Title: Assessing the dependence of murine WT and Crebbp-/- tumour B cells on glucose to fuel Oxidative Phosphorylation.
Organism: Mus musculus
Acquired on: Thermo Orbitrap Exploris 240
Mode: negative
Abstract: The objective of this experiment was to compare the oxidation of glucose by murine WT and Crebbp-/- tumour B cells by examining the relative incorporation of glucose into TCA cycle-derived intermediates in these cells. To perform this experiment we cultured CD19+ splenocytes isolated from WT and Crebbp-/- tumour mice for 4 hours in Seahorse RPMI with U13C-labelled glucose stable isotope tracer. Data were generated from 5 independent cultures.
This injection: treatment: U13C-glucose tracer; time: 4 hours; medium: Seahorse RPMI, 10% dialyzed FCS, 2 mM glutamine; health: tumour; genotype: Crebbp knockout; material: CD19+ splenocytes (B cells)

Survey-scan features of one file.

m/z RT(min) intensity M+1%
117.929 8.82 1.5e5 -
100.986 8.82 1.3e5 -
258.038 8.82 7.6e4 -
461.160 8.82 4.9e4 -
406.902 8.84 6.0e4 -
318.061 8.85 1.5e5 -
305.544 8.85 7.4e4 -
823.183 8.85 3.7e4 -
305.041 8.85 3.7e4 -
606.074 8.87 7.1e5 19
611.091 8.87 4.8e5 -
634.077 8.87 1.6e5 26
616.108 8.87 1.5e5 -
609.084 8.87 1.4e5 54
251.004 8.87 1.2e5 -
639.093 8.87 1.2e5 21
628.056 8.87 9.8e4 -
633.073 8.87 8.7e4 -
260.999 8.87 6.8e4 -
299.066 8.87 6.7e4 -
319.064 8.87 6.1e4 -
308.052 8.87 5.7e4 -
328.982 8.87 5.4e4 -
222.915 8.87 4.8e4 -
302.534 8.87 4.7e4 -
845.165 8.87 3.8e4 -
239.017 8.88 5.3e5 5
195.906 8.88 3.8e5 -
210.029 8.88 8.6e4 -
298.914 8.88 4.9e4 -
421.116 8.88 4.2e4 -
162.960 8.90 6.7e4 -
411.089 8.90 4.7e4 -
232.010 8.90 4.5e4 -
328.925 8.90 4.5e4 -
165.058 8.92 8.8e4 -
122.968 8.92 7.6e4 -
249.048 8.92 6.2e4 -
74.994 8.92 4.9e4 -
156.943 8.92 4.7e4 -
134.047 8.93 8.0e4 -
290.029 8.93 6.7e4 -
261.016 8.93 4.5e4 -
239.034 8.95 3.3e5 9
90.971 8.95 1.4e5 -
147.021 8.95 1.0e5 -
243.028 8.95 6.2e4 -
228.932 8.95 5.3e4 -
140.012 8.96 3.5e5 -
637.110 8.96 8.5e4 -
659.092 8.96 5.3e4 -
469.986 8.96 5.0e4 -
580.258 8.96 4.9e4 -
116.929 8.98 5.9e5 -
448.004 8.98 2.5e5 -
453.021 8.98 1.1e5 -
642.127 8.98 5.2e4 -
179.056 8.99 3.4e5 9
361.007 8.99 6.6e4 -
185.076 8.99 6.4e4 -
351.037 8.99 5.5e4 -
200.033 8.99 5.1e4 -
267.958 8.99 4.1e4 -
146.018 9.01 4.5e5 -
147.021 9.01 2.9e5 -
329.055 9.01 1.5e5 -
589.023 9.01 1.4e5 -
201.986 9.01 1.1e5 -
148.024 9.01 1.0e5 -
594.040 9.01 7.0e4 -
373.081 9.01 6.5e4 -
562.187 9.01 4.5e4 -
239.971 9.01 4.2e4 -
509.016 9.01 3.8e4 -
514.101 9.02 1.5e5 -
165.058 9.02 9.7e4 -
503.999 9.02 9.3e4 -
103.004 9.02 6.7e4 -
313.977 9.02 6.4e4 -
380.990 9.02 5.3e4 -
195.969 9.02 5.2e4 -
323.078 9.02 4.8e4 -
444.971 9.02 4.0e4 -
399.940 9.02 3.8e4 -
217.989 9.04 5.6e5 -
430.035 9.04 1.5e5 -
466.014 9.04 1.3e5 -
320.075 9.04 1.1e5 -
260.089 9.04 8.8e4 -
324.995 9.04 7.0e4 -
399.046 9.04 6.9e4 -
730.044 9.04 6.7e4 -
713.077 9.04 6.5e4 -
179.992 9.04 5.2e4 -
241.960 9.04 5.2e4 -
180.004 9.04 5.0e4 -
485.988 9.04 5.0e4 -
355.933 9.04 4.2e4 -
444.032 9.05 6.6e5 6
492.119 9.05 2.1e5 -
